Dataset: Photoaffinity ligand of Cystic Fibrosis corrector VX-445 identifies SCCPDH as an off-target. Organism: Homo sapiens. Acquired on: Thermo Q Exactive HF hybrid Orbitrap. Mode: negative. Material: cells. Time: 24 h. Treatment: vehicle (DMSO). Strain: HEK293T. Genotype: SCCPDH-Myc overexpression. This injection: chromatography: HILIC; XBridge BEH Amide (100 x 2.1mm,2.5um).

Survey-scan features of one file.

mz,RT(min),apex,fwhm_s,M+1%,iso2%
374.094,7.46,2.9e4,4,-,-
432.014,7.46,2.5e4,8,-,-
252.994,7.47,2.7e4,15,-,-
110.024,7.47,4.5e4,7,-,-
364.027,7.47,3.9e4,7,-,-
462.004,7.47,2.6e4,12,-,-
419.988,7.48,3.2e4,6,-,-
372.974,7.48,2.3e4,8,-,-
663.115,7.50,3.8e4,7,28,-
194.012,7.52,4.1e4,4,-,-
440.021,7.53,3.0e4,11,-,-
290.088,7.54,5.1e4,7,-,-
91.030,7.57,2.3e4,1,-,-
211.001,7.58,3.9e4,5,-,-
229.083,7.61,3.2e4,5,-,-
146.965,7.65,4.3e4,9,-,-
377.086,7.71,3.6e4,4,-,-
341.109,7.71,2.5e4,5,-,-
387.115,7.72,8.5e4,5,15,-
213.049,7.72,1.3e5,4,5,-
203.020,7.73,2.9e4,3,-,-
230.039,7.73,4.0e4,3,-,-
404.105,7.73,3.8e4,4,-,-
164.038,7.73,2.7e4,4,-,-
381.100,7.73,2.6e4,3,-,-
285.990,7.73,2.2e4,3,-,-
313.113,7.73,1.8e5,3,12,-
265.021,7.73,5.7e4,3,-,-
331.996,7.73,4.2e4,3,-,-
481.164,7.73,3.2e4,2,-,-
487.178,7.74,6.9e4,3,21,-
432.059,7.74,2.7e4,2,-,-
96.970,7.74,2.0e5,7,-,-
135.029,7.74,1.5e5,9,5,-
138.984,7.74,1.3e5,2,-,-
291.131,7.74,7.4e4,2,14,-
243.039,7.74,3.0e4,4,-,-
336.079,7.75,6.2e4,2,10,-
101.072,7.75,3.5e4,5,-,-
109.040,7.76,5.7e4,9,-,-
314.097,7.76,1.7e5,3,-,-
488.162,7.76,5.9e4,4,23,-
201.088,7.76,2.2e4,4,-,-
168.990,7.76,1.9e5,2,-,-
106.041,7.76,9.6e4,1,-,-
346.034,7.77,4.5e4,3,-,-
292.115,7.77,2.7e4,3,-,-
315.100,7.77,2.3e4,3,-,-
202.997,7.79,5.4e4,3,-,-
94.995,7.79,5.8e4,8,-,-
338.026,7.79,5.4e4,8,-,-
187.941,7.79,5.3e4,18,-,-
201.001,7.79,2.7e4,6,-,-
78.959,7.80,1.4e5,2,-,-
349.013,7.80,2.6e4,12,-,-
148.049,7.80,2.2e5,5,-,-
484.116,7.80,5.3e4,7,-,-
405.017,7.80,3.2e4,2,-,-
240.051,7.80,2.3e4,6,-,-
266.005,7.80,1.0e5,8,-,-
185.006,7.80,5.3e4,9,-,-
317.007,7.80,3.1e4,10,-,-
331.055,7.80,3.0e4,6,-,-
299.016,7.80,2.5e4,10,-,-
170.990,7.81,1.1e5,9,-,-
153.000,7.81,4.2e4,10,-,-
104.035,7.81,1.9e5,1,-,-
78.959,7.81,1.5e5,1,-,-
347.018,7.81,9.7e4,7,-,-
168.027,7.81,7.1e4,11,-,-
420.199,7.81,6.8e4,4,22,-
316.044,7.81,6.7e4,7,-,-
346.011,7.81,6.5e4,6,-,-
500.081,7.81,3.3e4,3,-,-
367.003,7.81,3.0e4,8,-,-
381.019,7.81,2.7e4,9,-,-
287.987,7.81,2.7e4,9,-,-
516.053,7.81,2.6e4,3,-,-
293.099,7.82,1.2e5,5,17,-
129.019,7.82,4.6e4,6,-,-
452.171,7.82,4.0e4,4,-,-
252.994,7.82,3.7e4,10,-,-
188.981,7.82,3.0e4,11,-,-
201.981,7.82,3.0e4,6,-,-
431.016,7.82,3.0e4,4,-,-
311.000,7.82,2.3e4,4,-,-
115.003,7.82,7.1e4,17,-,-
538.036,7.82,2.4e4,5,-,-
245.971,7.83,1.4e5,7,-,-
244.023,7.83,7.1e4,6,-,-
359.045,7.83,5.2e4,7,-,-
85.029,7.83,2.3e4,5,-,-
191.019,7.83,1.6e5,8,-,-
369.000,7.83,5.4e4,8,-,-
506.098,7.83,3.9e4,7,-,-
371.001,7.83,2.6e4,7,-,-
118.050,7.83,1.1e5,5,-,-
349.019,7.83,5.4e4,6,-,-
435.040,7.83,3.8e4,8,-,-
515.046,7.83,2.5e4,2,-,-
353.028,7.83,2.3e4,6,-,-
96.960,7.83,2.2e4,5,-,-
214.033,7.84,4.6e4,10,-,-
267.010,7.84,3.6e4,9,-,-
100.933,7.84,9.5e4,7,-,-
74.025,7.84,3.7e4,7,-,-
183.970,7.85,9.9e4,7,-,-
331.046,7.85,5.5e4,7,-,-
220.988,7.85,3.8e4,9,-,-
171.006,7.85,2.6e4,5,-,-
390.870,7.85,2.5e4,16,-,-
437.023,7.85,2.4e4,11,-,-
343.995,7.85,2.9e4,5,-,-
286.974,7.86,9.6e4,8,-,-
414.078,7.86,8.6e4,4,18,-
94.995,7.86,4.1e4,1,-,-
235.003,7.87,4.4e4,10,-,-
138.984,7.87,2.0e5,1,-,-
415.041,7.87,4.3e4,4,-,-
436.060,7.87,3.5e4,4,-,-
285.000,7.87,3.0e4,11,-,-
232.932,7.87,2.9e4,15,-,-
399.010,7.87,2.5e4,4,-,-
491.094,7.88,4.6e4,3,-,-
228.996,7.88,3.0e4,3,-,-
513.076,7.88,2.5e4,3,-,-
344.968,7.88,3.2e4,4,-,-
138.984,7.89,1.5e5,8,-,-
243.027,7.89,2.8e4,6,-,-
963.988,7.89,2.6e4,7,-,-
228.996,7.89,2.5e4,3,-,-
116.928,7.90,1.5e5,20,-,-
100.933,7.90,7.8e4,19,-,-
231.023,7.90,2.5e4,6,-,-
403.149,7.92,5.7e4,5,-,-
217.083,7.95,4.0e4,4,-,-
113.035,7.95,3.6e4,6,-,-
559.204,7.96,2.4e4,4,-,-
354.072,7.96,3.2e4,5,-,-
199.033,7.97,2.2e4,6,-,-
370.088,7.97,5.3e4,5,14,-
213.017,7.97,3.2e4,7,-,-
88.040,7.99,2.2e4,5,-,-
195.008,8.00,9.4e4,4,-,-
359.169,8.02,2.8e4,5,15,-
146.965,8.08,5.2e4,8,-,-
134.865,8.08,2.5e4,17,-,-
383.115,8.09,6.2e4,5,15,-
174.955,8.10,1.2e5,21,-,-
131.082,8.10,1.2e5,5,-,-
174.088,8.12,8.9e4,5,8,-
203.067,8.13,3.3e4,6,-,-
132.867,8.15,7.1e4,17,-,-
134.864,8.16,4.3e4,17,-,-
238.994,8.17,7.0e4,4,-,-
365.002,8.18,4.3e4,3,-,-
408.044,8.18,2.8e4,3,-,-
138.984,8.19,9.7e4,3,-,-
386.062,8.19,9.1e4,3,11,-
106.040,8.19,5.4e4,1,-,-
282.036,8.19,3.5e4,3,-,-
270.932,8.19,6.1e4,8,9,-
78.959,8.19,1.6e5,4,-,-
500.073,8.20,4.7e4,3,14,-
305.028,8.20,2.5e4,4,-,-
173.010,8.21,2.6e4,4,-,-
138.984,8.22,1.5e5,2,-,-
131.045,8.23,2.6e4,10,-,-
480.095,8.23,2.8e4,8,-,-
306.060,8.23,2.7e4,2,-,-
521.133,8.23,1.8e5,5,18,-
686.143,8.24,4.5e4,6,-,-
191.019,8.24,1.7e5,3,-,-
306.066,8.26,1.2e5,3,-,-
306.085,8.26,1.1e5,6,-,-
202.997,8.26,6.4e4,4,-,-
306.063,8.26,5.7e4,5,-,-
252.994,8.26,4.0e4,12,-,-
232.932,8.26,3.0e4,11,-,-
920.246,8.26,3.7e4,4,-,-
152.996,8.26,3.3e4,5,-,-
336.993,8.26,2.5e4,13,-,-
942.228,8.26,2.4e4,4,-,-
276.991,8.26,2.4e4,3,-,-
367.003,8.26,3.7e4,11,-,-
399.010,8.26,3.1e4,7,-,-
228.996,8.26,2.8e4,11,-,-
302.991,8.26,2.3e4,9,-,-
384.994,8.26,2.2e4,6,-,-
317.007,8.27,4.1e4,12,-,-
111.008,8.27,2.6e4,2,-,-
231.931,8.27,2.1e5,19,-,-
308.081,8.27,2.0e5,7,-,-
202.997,8.27,5.6e4,2,-,-
94.995,8.27,4.5e4,3,-,-
381.019,8.27,3.2e4,13,-,-
217.013,8.27,2.6e4,11,-,-
192.023,8.27,2.4e4,10,-,-
241.010,8.27,2.4e4,18,-,-
272.089,8.28,2.0e5,7,16,-
635.143,8.28,1.2e5,7,29,-
667.080,8.28,3.2e4,5,-,-
249.019,8.28,2.7e4,11,-,-
449.007,8.28,2.5e4,11,-,-
187.941,8.28,7.2e4,15,-,-
288.066,8.28,5.9e4,6,-,-
474.059,8.28,3.2e4,5,-,-
138.984,8.29,2.3e5,5,-,-
406.002,8.29,1.3e5,6,15,-
76.521,8.29,6.2e4,7,-,-
447.004,8.29,5.5e4,4,-,-
267.010,8.29,4.5e4,12,-,-
343.006,8.29,2.3e4,10,-,-
161.045,8.29,2.1e5,2,-,-
76.521,8.29,1.2e5,7,-,-
285.001,8.29,4.8e4,13,-,-
118.050,8.29,4.7e4,10,-,-
225.054,8.29,4.6e4,4,-,-
476.075,8.29,4.6e4,4,-,-
261.003,8.29,3.5e4,9,-,-
185.006,8.29,3.5e4,10,-,-
349.013,8.29,3.4e4,13,-,-
309.084,8.29,3.0e4,2,-,-
96.969,8.30,1.8e5,3,-,-
307.075,8.30,1.7e5,7,-,-
106.040,8.30,1.1e5,1,-,-
480.086,8.30,4.1e4,7,-,-
615.168,8.30,2.9e4,5,-,-
111.008,8.30,2.9e4,6,-,-
360.997,8.30,2.4e4,4,-,-
417.001,8.30,2.3e4,11,-,-
278.981,8.30,6.8e4,5,-,-
359.996,8.30,4.1e4,4,-,-
120.993,8.30,3.2e4,6,-,-
334.997,8.30,3.1e4,9,-,-
331.022,8.30,2.8e4,7,-,-
463.022,8.30,2.6e4,7,-,-
404.053,8.30,1.1e5,6,13,-
153.000,8.30,8.0e4,7,-,-
168.981,8.30,6.2e4,7,-,-
433.011,8.30,3.1e4,4,-,-
666.073,8.30,3.0e4,3,-,-
144.923,8.30,3.0e4,4,-,-
413.025,8.30,3.0e4,4,-,-
210.088,8.30,2.5e4,4,-,-
657.125,8.30,2.4e4,3,-,-
235.003,8.31,5.3e4,11,-,-
700.157,8.31,4.5e4,4,47,-
254.078,8.31,3.4e4,7,-,-
330.054,8.31,3.1e4,4,-,-
129.019,8.31,2.5e4,5,-,-
168.990,8.31,6.2e4,5,-,-
90.010,8.31,6.0e4,154,-,-
166.974,8.31,5.6e4,5,-,-
220.988,8.31,4.0e4,14,-,-
426.036,8.31,3.5e4,4,-,-
141.018,8.31,3.5e4,4,-,-
396.046,8.31,3.1e4,5,-,-
333.018,8.31,2.4e4,8,-,-
499.004,8.31,2.3e4,4,-,-
351.070,8.32,1.4e5,4,-,-
87.009,8.32,1.1e5,6,-,-
167.997,8.32,7.8e4,4,-,-
367.105,8.32,6.6e4,4,-,-
652.212,8.32,4.8e4,3,-,-
321.066,8.32,4.7e4,5,-,-
201.001,8.32,3.6e4,3,-,-
299.016,8.32,3.6e4,11,-,-
344.032,8.32,2.4e4,5,-,-
99.926,8.32,2.3e4,2,-,-
283.005,8.32,2.3e4,5,-,-
110.984,8.32,4.1e4,4,-,-
173.010,8.32,3.5e4,2,-,-
211.006,8.32,3.4e4,9,-,-
291.049,8.32,3.1e4,2,-,-
390.029,8.32,3.0e4,6,-,-
311.000,8.32,2.6e4,8,-,-
302.052,8.33,1.1e5,6,-,-
277.033,8.33,9.2e4,4,-,-
347.053,8.33,8.3e4,4,-,-
115.003,8.33,7.5e4,17,-,-
145.061,8.33,4.0e4,5,-,-
390.870,8.33,2.9e4,10,-,-
216.036,8.33,2.8e4,5,-,-
165.040,8.33,2.3e4,7,-,-
170.990,8.33,9.7e4,13,-,-
572.258,8.33,9.7e4,4,28,-
135.029,8.33,9.3e4,10,-,-
249.055,8.33,9.1e4,4,-,-
181.060,8.33,4.7e4,5,-,-
374.114,8.33,4.4e4,4,-,-
343.126,8.33,3.0e4,4,-,-
78.959,8.33,2.4e5,2,-,-
526.119,8.33,2.1e5,4,19,-
418.183,8.33,1.9e5,4,22,-
308.099,8.33,1.2e5,4,17,-
175.072,8.33,8.9e4,4,-,-
518.070,8.33,5.3e4,4,-,-
675.123,8.33,5.3e4,4,-,-
273.979,8.33,4.2e4,5,-,-
247.093,8.33,4.0e4,4,-,-
147.048,8.33,2.8e4,5,-,-
101.024,8.33,2.6e4,4,-,-
99.009,8.33,2.6e4,6,-,-
159.077,8.33,2.6e4,4,-,-
328.990,8.33,2.3e4,7,-,-
325.184,8.33,2.3e4,3,-,-
174.955,8.34,1.5e5,11,-,-
193.035,8.34,7.5e4,4,-,-
102.056,8.34,6.6e4,5,-,-
185.056,8.34,6.1e4,4,-,-
125.024,8.34,5.6e4,5,-,-
697.105,8.34,4.5e4,3,-,-
319.984,8.34,3.2e4,4,-,-
424.032,8.34,3.1e4,3,-,-
86.516,8.34,3.0e4,4,-,-
277.973,8.34,2.4e4,6,-,-
598.247,8.34,2.4e4,3,-,-
466.014,8.34,2.8e4,5,-,-
114.055,8.35,8.4e4,4,-,-
444.033,8.35,6.1e4,4,-,-
482.031,8.35,4.0e4,4,-,-
431.016,8.35,3.4e4,2,-,-
481.013,8.35,2.4e4,2,-,-
414.043,8.35,1.6e5,5,-,-
195.050,8.35,1.1e5,7,13,-
229.083,8.35,9.1e4,3,11,-
445.981,8.35,5.8e4,5,-,-
117.928,8.35,5.2e4,6,-,-
94.995,8.35,4.8e4,4,-,-
91.030,8.35,2.7e4,11,-,-
536.096,8.35,2.7e4,4,-,-
293.081,8.36,1.5e5,4,16,-
217.029,8.36,1.5e5,6,-,-
693.120,8.36,9.2e4,4,-,-
242.052,8.36,6.6e4,5,-,-
216.099,8.36,4.8e4,3,-,-
201.135,8.36,3.5e4,4,-,-
233.078,8.37,1.3e5,3,11,-
715.102,8.37,4.3e4,4,-,-
694.123,8.37,2.5e4,4,-,-
387.115,8.37,3.4e4,9,-,-
188.981,8.37,3.3e4,17,-,-
106.040,8.38,7.4e4,1,-,-
128.996,8.38,2.4e4,7,-,-
174.956,8.39,1.3e5,4,-,-
670.093,8.40,4.0e4,4,29,-
88.040,8.42,8.4e4,4,-,-
324.032,8.42,9.8e4,6,21,-
422.954,8.43,2.3e4,5,-,-
91.030,8.44,2.7e4,14,-,-
647.066,8.44,2.8e4,4,-,-
391.016,8.44,3.6e4,7,-,-
236.023,8.45,1.1e5,6,9,6
174.956,8.47,1.2e5,6,-,-
337.056,8.50,2.2e4,5,-,-
168.043,8.51,1.9e5,7,-,-
211.006,8.52,2.5e4,3,-,-
336.888,8.53,2.7e4,3,-,-
421.006,8.54,1.1e5,4,8,-
158.925,8.54,5.5e4,1,-,-
444.033,8.54,4.4e4,7,-,-
378.013,8.54,2.9e4,11,-,-
196.894,8.55,1.4e5,2,-,-
573.967,8.55,7.1e4,8,-,-
693.927,8.55,2.6e4,5,-,-
475.990,8.55,7.5e4,9,-,-
168.042,8.56,1.6e5,1,-,-
132.867,8.57,6.9e4,16,-,-
268.983,8.57,2.9e4,7,-,-
769.922,8.58,2.6e4,7,-,-
196.894,8.58,1.9e5,2,-,-
168.042,8.58,1.6e5,1,-,-
80.963,8.58,3.7e4,7,-,-
804.793,8.58,4.0e4,6,-,-
158.925,8.59,1.9e5,3,-,-
608.837,8.59,6.8e4,8,-,-
178.884,8.59,6.4e4,10,-,-
444.820,8.59,4.4e4,11,-,-
168.042,8.59,1.3e5,2,-,-
280.036,8.59,5.6e4,10,-,-
671.945,8.59,3.8e4,7,-,-
728.797,8.59,2.7e4,9,-,-
178.940,8.59,2.7e4,5,-,-
196.894,8.60,2.1e5,3,-,-
488.877,8.60,1.8e5,6,-,-
510.859,8.60,1.4e5,9,-,-
164.956,8.60,5.2e4,86,-,-
133.013,8.61,2.3e5,3,-,-
128.035,8.61,1.0e5,18,-,-
586.855,8.61,7.1e4,5,-,-
406.076,8.61,3.1e4,15,-,-
684.832,8.61,2.7e4,4,-,-
197.895,8.61,2.4e4,11,-,-
314.906,8.61,1.9e5,16,-,-
706.815,8.61,5.1e4,7,-,-
512.823,8.61,3.2e4,6,-,-
261.073,8.62,2.0e5,7,11,-
624.801,8.62,2.3e4,8,-,-
168.042,8.62,1.1e5,4,-,-
